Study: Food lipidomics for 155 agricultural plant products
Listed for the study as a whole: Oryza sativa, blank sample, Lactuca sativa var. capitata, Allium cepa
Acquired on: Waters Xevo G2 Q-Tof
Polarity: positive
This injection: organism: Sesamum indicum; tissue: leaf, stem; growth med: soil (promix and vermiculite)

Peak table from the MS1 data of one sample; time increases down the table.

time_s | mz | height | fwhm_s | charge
21 | 155.110 | 2.9e2 | 12 | -
22 | 171.152 | 9.8e2 | 10 | -
22 | 397.067 | 7.3e2 | 8 | -
22 | 682.426 | 4.9e2 | 8 | -
22 | 666.412 | 4.5e2 | 8 | -
23 | 208.134 | 9.9e2 | 8 | -
23 | 183.100 | 4.2e2 | 8 | -
23 | 451.321 | 3.2e2 | 11 | -
24 | 217.195 | 5.8e2 | 6 | -
24 | 155.973 | 3.5e2 | 4 | -
24 | 489.356 | 9.8e2 | 11 | 1
24 | 668.452 | 9.2e2 | 6 | -
24 | 375.107 | 4.8e2 | 4 | -
24 | 188.108 | 4.1e2 | 3 | -
24 | 213.150 | 3.2e2 | 4 | -
25 | 359.055 | 4.3e2 | 5 | -
25 | 178.125 | 3.0e2 | 6 | -
25 | 226.182 | 3.6e2 | 5 | -
26 | 283.178 | 9.4e2 | 4 | -
26 | 471.350 | 3.8e2 | 8 | -
27 | 642.243 | 4.1e2 | 5 | -
28 | 163.115 | 3.3e2 | 10 | -
28 | 232.136 | 8.5e2 | 7 | -
30 | 331.119 | 1.3e3 | 9 | -
30 | 255.163 | 1.2e3 | 4 | 1
30 | 283.153 | 7.2e2 | 3 | -
30 | 199.181 | 1.2e3 | 7 | -
31 | 118.088 | 3.6e2 | 3 | -
31 | 215.158 | 4.7e2 | 7 | -
31 | 317.071 | 3.1e2 | 5 | -
31 | 332.120 | 3.1e2 | 4 | -
32 | 269.201 | 4.9e2 | 3 | -
32 | 485.326 | 4.8e2 | 7 | -
32 | 149.025 | 3.5e2 | 8 | -
33 | 188.957 | 5.9e2 | 3 | -
33 | 182.987 | 3.5e2 | 9 | -
34 | 204.140 | 5.3e2 | 4 | -
34 | 536.379 | 3.1e2 | 5 | -
34 | 144.985 | 3.1e2 | 15 | -
34 | 487.340 | 6.6e2 | 5 | -
34 | 197.002 | 4.4e2 | 9 | -
34 | 158.156 | 3.1e2 | 6 | -
35 | 479.119 | 4.5e2 | 6 | -
36 | 469.332 | 1.0e3 | 10 | 1
36 | 487.349 | 4.0e2 | 2 | -
36 | 268.199 | 3.1e2 | 3 | -
37 | 171.148 | 8.3e2 | 4 | -
37 | 505.354 | 5.9e2 | 5 | -
37 | 190.956 | 7.4e2 | 2 | -
37 | 149.932 | 6.9e2 | 10 | -
37 | 196.998 | 6.2e2 | 2 | -
37 | 527.343 | 3.0e2 | 2 | -
38 | 267.186 | 5.0e2 | 1 | -
38 | 269.199 | 8.8e2 | 3 | -
38 | 487.344 | 4.6e2 | 3 | -
38 | 188.961 | 5.6e2 | 18 | -
38 | 193.144 | 5.3e2 | 1 | -
38 | 268.194 | 4.0e2 | 2 | -
39 | 144.983 | 3.9e2 | 3 | -
39 | 190.961 | 4.0e2 | 3 | -
40 | 182.127 | 3.9e2 | 3 | -
40 | 470.332 | 7.2e2 | 1 | -
40 | 226.201 | 3.9e2 | 5 | -
40 | 214.153 | 5.6e2 | 1 | -
41 | 469.337 | 6.7e2 | 1 | -
41 | 190.955 | 6.0e2 | 1 | -
41 | 188.955 | 3.2e2 | 2 | -
41 | 267.185 | 1.1e3 | 3 | -
41 | 288.294 | 4.8e2 | 1 | -
42 | 147.930 | 8.1e2 | 2 | -
42 | 171.152 | 7.4e2 | 4 | -
42 | 169.133 | 4.0e2 | 2 | -
42 | 155.975 | 5.4e2 | 2 | -
43 | 270.206 | 3.3e2 | 2 | -
43 | 329.102 | 4.1e2 | 2 | -
43 | 149.930 | 6.1e2 | 2 | -
44 | 183.138 | 4.7e2 | 3 | -
44 | 128.110 | 3.9e2 | 1 | -
44 | 451.318 | 6.2e2 | 1 | -
45 | 288.289 | 7.8e2 | 5 | -
45 | 171.143 | 5.7e2 | 2 | -
45 | 170.128 | 3.0e2 | 2 | -
45 | 218.155 | 3.7e2 | 2 | -
45 | 343.229 | 3.4e2 | 3 | -
45 | 146.981 | 2.9e2 | 3 | -
45 | 270.198 | 5.0e2 | 2 | -
46 | 451.311 | 3.3e2 | 2 | -
46 | 299.092 | 1.5e3 | 9 | -
47 | 171.154 | 4.6e2 | 2 | -
47 | 197.005 | 5.5e2 | 4 | -
48 | 146.985 | 3.4e2 | 1 | -
48 | 144.985 | 3.9e2 | 4 | -
48 | 211.129 | 3.1e2 | 2 | -
48 | 300.096 | 3.2e2 | 1 | -
48 | 190.961 | 7.3e2 | 1 | -
48 | 171.150 | 6.2e2 | 4 | -
49 | 288.288 | 1.0e3 | 1 | -
49 | 452.330 | 3.4e2 | 1 | -
50 | 270.203 | 4.1e2 | 2 | -
50 | 353.100 | 3.7e2 | 3 | -
50 | 188.961 | 7.9e2 | 4 | -
50 | 472.338 | 5.2e2 | 1 | -
50 | 171.153 | 6.4e2 | 2 | -
50 | 487.338 | 6.2e2 | 2 | 1
50 | 149.026 | 3.0e2 | 5 | -
51 | 507.394 | 9.5e2 | 2 | -
51 | 288.291 | 8.0e2 | 3 | -
51 | 527.324 | 3.8e2 | 1 | -
51 | 504.366 | 3.8e2 | 2 | -
51 | 504.358 | 3.1e2 | 2 | -
51 | 455.345 | 6.6e2 | 3 | -
51 | 343.231 | 3.0e2 | 5 | -
51 | 521.398 | 2.9e2 | 2 | -
52 | 147.934 | 8.0e2 | 7 | -
52 | 451.321 | 1.3e3 | 3 | -
52 | 269.198 | 1.2e3 | 2 | -
52 | 469.334 | 8.9e2 | 4 | -
52 | 270.206 | 4.2e2 | 2 | -
52 | 190.961 | 6.7e2 | 9 | -
52 | 435.327 | 5.9e2 | 4 | -
52 | 487.343 | 5.7e2 | 2 | -
52 | 300.097 | 4.5e2 | 2 | -
52 | 111.093 | 3.2e2 | 2 | -
53 | 129.102 | 3.4e2 | 2 | -
53 | 504.369 | 3.2e2 | 5 | -
53 | 294.208 | 3.2e2 | 5 | -
53 | 520.399 | 1.1e3 | 8 | 1
53 | 171.146 | 4.4e2 | 4 | -
54 | 293.211 | 1.2e3 | 9 | -
54 | 199.171 | 2.9e2 | 5 | -
54 | 144.987 | 8.0e2 | 3 | -
54 | 170.128 | 3.8e2 | 4 | -
55 | 171.152 | 5.9e2 | 8 | -
55 | 299.175 | 4.4e2 | 5 | -
55 | 269.208 | 3.1e2 | 7 | -
56 | 163.113 | 4.9e2 | 5 | -
56 | 209.150 | 3.8e2 | 6 | -
56 | 490.359 | 8.9e2 | 6 | -
56 | 508.380 | 2.9e2 | 4 | -
57 | 149.932 | 7.2e2 | 14 | -
57 | 275.204 | 4.0e2 | 6 | -
57 | 455.340 | 6.3e2 | 5 | -
57 | 220.172 | 3.4e2 | 7 | -
57 | 549.425 | 3.0e2 | 4 | -
58 | 324.217 | 7.3e2 | 2 | -
58 | 188.958 | 7.1e2 | 8 | -
58 | 190.957 | 5.1e2 | 6 | -
58 | 155.977 | 3.1e2 | 3 | -
58 | 220.168 | 3.0e2 | 5 | -
58 | 534.407 | 2.9e2 | 2 | -
59 | 407.329 | 1.0e3 | 6 | -
59 | 209.160 | 3.6e2 | 4 | -
59 | 341.259 | 2.9e2 | 3 | -
60 | 435.287 | 4.9e2 | 8 | -
60 | 149.023 | 3.1e2 | 4 | -
60 | 1000.682 | 6.5e2 | 2 | -
60 | 149.935 | 6.5e2 | 5 | -
60 | 436.326 | 5.9e2 | 3 | -
60 | 129.101 | 2.9e2 | 2 | -
61 | 299.173 | 4.9e2 | 3 | -
61 | 128.109 | 3.6e2 | 1 | -
61 | 301.214 | 3.6e2 | 1 | -
61 | 221.118 | 9.1e2 | 7 | 1
61 | 317.196 | 3.4e2 | 3 | -
61 | 983.710 | 2.9e2 | 2 | -
62 | 999.694 | 3.2e2 | 5 | -
62 | 435.320 | 1.1e3 | 1 | -
62 | 407.331 | 1.1e3 | 3 | -
62 | 341.250 | 4.4e2 | 2 | -
63 | 169.137 | 3.6e2 | 2 | -
63 | 235.167 | 3.5e2 | 2 | -
63 | 487.351 | 2.9e2 | 2 | -
63 | 323.212 | 1.0e3 | 7 | -
63 | 129.103 | 4.2e2 | 2 | -
63 | 188.959 | 5.5e2 | 4 | -
64 | 261.183 | 5.0e2 | 2 | -
64 | 283.183 | 3.3e2 | 3 | -
64 | 171.147 | 6.1e2 | 3 | -
64 | 508.384 | 3.3e2 | 4 | -
64 | 473.356 | 4.2e2 | 5 | -
64 | 534.412 | 3.7e2 | 4 | -
65 | 507.396 | 7.6e2 | 5 | -
65 | 147.937 | 5.3e2 | 2 | -
65 | 205.158 | 3.6e2 | 2 | -
65 | 548.434 | 4.6e2 | 4 | -
65 | 182.987 | 2.9e2 | 2 | -
66 | 520.398 | 9.0e2 | 9 | 1
66 | 455.340 | 6.9e2 | 2 | -
66 | 512.340 | 5.7e2 | 2 | -
66 | 170.125 | 4.2e2 | 3 | -
66 | 169.133 | 3.7e2 | 3 | -
66 | 149.025 | 3.3e2 | 6 | -
66 | 600.416 | 1.4e3 | 4 | -
66 | 977.708 | 3.5e2 | 1 | -
66 | 190.957 | 5.7e2 | 6 | -
66 | 155.973 | 3.0e2 | 3 | -
67 | 548.426 | 7.6e2 | 1 | -
67 | 188.962 | 7.0e2 | 4 | -
67 | 267.188 | 3.5e2 | 2 | -
67 | 511.316 | 3.3e2 | 2 | -
67 | 435.324 | 1.1e3 | 2 | -
67 | 341.252 | 2.9e2 | 2 | -
67 | 149.932 | 8.3e2 | 8 | -
67 | 144.986 | 3.8e2 | 3 | -
68 | 407.330 | 5.0e2 | 2 | -
68 | 490.357 | 5.1e2 | 3 | -
68 | 190.954 | 3.4e2 | 2 | -
69 | 347.242 | 5.6e2 | 1 | -
69 | 601.399 | 4.8e2 | 2 | -
69 | 207.157 | 4.7e2 | 2 | -
69 | 215.020 | 5.1e2 | 1 | -
69 | 633.379 | 3.5e2 | 1 | -
70 | 171.151 | 8.7e2 | 2 | -
70 | 391.266 | 5.0e2 | 7 | -
70 | 197.121 | 3.5e2 | 6 | -
71 | 297.197 | 1.5e3 | 2 | 1
71 | 706.428 | 6.7e2 | 3 | -
71 | 601.419 | 6.1e2 | 9 | -
71 | 616.173 | 4.3e2 | 2 | -
71 | 190.960 | 5.6e2 | 3 | -
71 | 147.937 | 3.9e2 | 2 | -
72 | 144.985 | 4.5e2 | 2 | -
72 | 129.104 | 7.6e2 | 3 | -
72 | 144.981 | 3.8e2 | 2 | -
73 | 561.327 | 3.0e2 | 2 | -
73 | 170.132 | 3.0e2 | 5 | -
73 | 373.258 | 3.2e2 | 6 | -
73 | 281.163 | 3.1e2 | 1 | -
74 | 325.192 | 6.4e2 | 4 | -
74 | 472.343 | 3.5e2 | 2 | -
74 | 301.216 | 3.5e2 | 3 | -
74 | 207.048 | 3.9e2 | 3 | -
75 | 331.099 | 5.6e2 | 4 | -
75 | 340.165 | 2.9e2 | 2 | -
75 | 200.203 | 3.8e2 | 4 | -
75 | 170.125 | 3.7e2 | 5 | -
75 | 506.376 | 5.8e2 | 2 | -
75 | 548.425 | 4.2e2 | 3 | -
75 | 161.064 | 1.5e3 | 5 | -
75 | 471.333 | 6.8e2 | 2 | -
75 | 311.123 | 5.0e2 | 4 | -
75 | 617.170 | 3.8e2 | 4 | -
75 | 170.134 | 3.1e2 | 1 | -
76 | 471.354 | 8.7e2 | 2 | -
76 | 235.044 | 7.4e2 | 4 | -
76 | 601.422 | 6.4e2 | 4 | -
76 | 407.330 | 4.6e2 | 2 | -
76 | 391.268 | 3.3e2 | 2 | -
76 | 506.383 | 1.0e3 | 5 | -
76 | 435.321 | 4.0e2 | 3 | -
77 | 511.337 | 9.2e2 | 4 | -
77 | 310.121 | 8.2e2 | 3 | -
77 | 171.143 | 3.8e2 | 2 | -
77 | 280.161 | 3.8e2 | 4 | -
77 | 150.027 | 3.7e2 | 1 | -
77 | 147.936 | 3.5e2 | 1 | -
77 | 576.327 | 2.9e2 | 2 | -
77 | 383.254 | 5.9e2 | 2 | -
77 | 209.083 | 5.2e2 | 6 | -
77 | 199.169 | 3.6e2 | 2 | -
77 | 150.031 | 4.2e2 | 2 | -
77 | 279.161 | 1.4e3 | 3 | -
77 | 317.289 | 8.8e2 | 4 | 1
77 | 235.049 | 7.4e2 | 4 | -
77 | 144.981 | 4.7e2 | 1 | -
77 | 694.413 | 4.0e2 | 2 | 1
77 | 617.186 | 2.9e2 | 2 | -
78 | 472.356 | 8.1e2 | 2 | -
78 | 512.336 | 2.9e2 | 2 | -
78 | 282.174 | 1.3e3 | 2 | -
78 | 129.105 | 3.5e2 | 3 | -
78 | 548.435 | 3.0e2 | 2 | -
78 | 279.158 | 1.5e3 | 2 | -
78 | 665.400 | 9.0e2 | 3 | -
78 | 149.934 | 4.8e2 | 4 | -
79 | 147.933 | 6.9e2 | 3 | -
79 | 472.348 | 5.7e2 | 2 | -
79 | 583.407 | 5.7e2 | 1 | -
79 | 1348.710 | 2.9e2 | 3 | -
79 | 206.094 | 2.9e2 | 2 | -
79 | 167.034 | 3.7e2 | 3 | -
79 | 205.086 | 9.7e2 | 2 | -
79 | 1013.793 | 2.9e2 | 5 | -
80 | 454.335 | 1.2e3 | 2 | 1
80 | 190.958 | 4.5e2 | 8 | -
80 | 635.394 | 9.1e2 | 2 | -
80 | 191.072 | 3.2e2 | 8 | -
81 | 1014.039 | 4.5e2 | 4 | -
81 | 1017.052 | 3.3e2 | 3 | -
81 | 635.401 | 1.2e3 | 3 | -
81 | 283.182 | 6.1e2 | 2 | -
81 | 1348.666 | 3.6e2 | 3 | -
81 | 111.093 | 3.5e2 | 3 | -
81 | 279.158 | 6.0e2 | 1 | -
81 | 636.396 | 3.2e2 | 4 | -
81 | 317.327 | 3.2e2 | 1 | -
82 | 666.389 | 4.2e2 | 2 | -
82 | 171.155 | 4.3e2 | 2 | -
83 | 190.957 | 6.0e2 | 3 | -
83 | 170.128 | 4.2e2 | 5 | -
83 | 1013.565 | 4.0e2 | 1 | -
83 | 615.393 | 3.2e2 | 1 | -
84 | 188.961 | 5.1e2 | 4 | -
84 | 316.322 | 7.0e2 | 3 | -
84 | 665.401 | 4.3e2 | 5 | -
84 | 602.425 | 3.2e2 | 3 | -
85 | 181.123 | 3.4e2 | 5 | -
85 | 1017.306 | 4.6e2 | 1 | -
85 | 872.534 | 3.0e2 | 1 | -
85 | 149.932 | 6.7e2 | 3 | -
85 | 635.387 | 1.1e3 | 4 | 1
85 | 518.324 | 9.9e2 | 6 | 1
86 | 600.414 | 1.3e3 | 4 | 1
86 | 518.317 | 5.6e2 | 3 | -
86 | 453.328 | 3.1e2 | 1 | -
86 | 170.131 | 7.2e2 | 4 | -
86 | 188.957 | 5.2e2 | 6 | -
86 | 227.199 | 3.8e2 | 2 | -
86 | 144.982 | 3.6e2 | 2 | -
86 | 199.173 | 3.1e2 | 2 | -
87 | 601.414 | 9.1e2 | 2 | -
87 | 190.960 | 6.3e2 | 4 | -
87 | 149.024 | 4.8e2 | 3 | -
87 | 149.933 | 6.7e2 | 4 | -
87 | 752.457 | 3.8e2 | 3 | -
88 | 323.175 | 3.8e2 | 1 | -
89 | 188.958 | 6.7e2 | 10 | -
90 | 618.438 | 3.5e2 | 2 | -
90 | 602.413 | 3.3e2 | 2 | -
90 | 518.334 | 3.0e2 | 2 | -
90 | 171.149 | 8.9e2 | 3 | -
90 | 455.352 | 6.7e2 | 5 | 1
90 | 391.259 | 4.8e2 | 3 | -
90 | 301.212 | 4.1e2 | 3 | -
91 | 537.306 | 6.5e2 | 3 | -
91 | 353.267 | 1.3e3 | 3 | -
91 | 199.169 | 4.4e2 | 5 | -
91 | 456.350 | 4.1e2 | 2 | -
91 | 471.338 | 2.9e2 | 2 | -
91 | 221.152 | 7.4e2 | 3 | -
91 | 719.439 | 3.7e2 | 2 | -
91 | 752.468 | 6.7e2 | 1 | -
91 | 437.344 | 6.6e2 | 3 | -
91 | 532.339 | 6.4e2 | 3 | 1
91 | 335.258 | 4.2e2 | 2 | -
91 | 181.121 | 2.9e2 | 2 | -
92 | 128.111 | 3.2e2 | 3 | -
92 | 633.414 | 2.9e2 | 2 | -
92 | 261.218 | 3.1e2 | 1 | -
92 | 149.935 | 4.5e2 | 2 | -
92 | 537.320 | 3.2e2 | 2 | -
92 | 211.123 | 8.2e2 | 3 | -
92 | 169.135 | 3.2e2 | 3 | -
93 | 149.021 | 5.4e2 | 3 | -
93 | 163.038 | 6.2e2 | 2 | -
93 | 190.961 | 5.8e2 | 6 | -
93 | 147.935 | 1.1e3 | 3 | -
93 | 357.204 | 3.1e2 | 2 | -
93 | 616.399 | 3.1e2 | 2 | -
94 | 211.127 | 6.9e2 | 2 | -
94 | 190.957 | 6.7e2 | 11 | -
94 | 506.289 | 8.6e2 | 2 | -
94 | 532.347 | 5.7e2 | 10 | -
94 | 170.134 | 5.6e2 | 2 | -
94 | 319.291 | 3.9e2 | 2 | -
95 | 537.308 | 5.9e2 | 4 | -
95 | 618.422 | 5.9e2 | 9 | -
95 | 357.198 | 7.2e2 | 2 | -
95 | 203.052 | 3.8e2 | 5 | -
95 | 295.212 | 3.5e2 | 1 | -
95 | 599.424 | 4.8e2 | 3 | -
95 | 199.173 | 3.0e2 | 2 | -
96 | 583.411 | 1.4e3 | 8 | 1
96 | 149.932 | 7.8e2 | 4 | -
96 | 301.217 | 4.9e2 | 10 | -
96 | 163.043 | 4.7e2 | 3 | -
96 | 602.435 | 6.3e2 | 4 | -
96 | 537.290 | 5.0e2 | 1 | -
96 | 511.248 | 4.8e2 | 3 | -
96 | 576.337 | 4.2e2 | 3 | -
96 | 506.296 | 1.4e3 | 3 | 1
97 | 532.364 | 4.1e2 | 2 | -
97 | 269.198 | 4.0e2 | 1 | -
97 | 149.024 | 3.5e2 | 3 | -
97 | 617.405 | 3.4e2 | 1 | -
97 | 251.187 | 3.3e2 | 2 | -
97 | 181.123 | 5.1e2 | 4 | -
97 | 313.273 | 3.4e2 | 5 | -
97 | 353.271 | 7.3e2 | 2 | -
97 | 241.209 | 3.3e2 | 2 | -
97 | 585.410 | 3.1e2 | 3 | -
98 | 537.291 | 7.5e2 | 2 | -
99 | 585.435 | 6.8e2 | 2 | -
99 | 190.962 | 4.6e2 | 3 | -
99 | 584.414 | 6.2e2 | 4 | -
99 | 474.363 | 3.7e2 | 2 | -
100 | 329.159 | 8.2e2 | 4 | -
100 | 600.415 | 3.7e2 | 1 | -
100 | 147.932 | 7.4e2 | 4 | -
100 | 506.302 | 6.6e2 | 2 | -
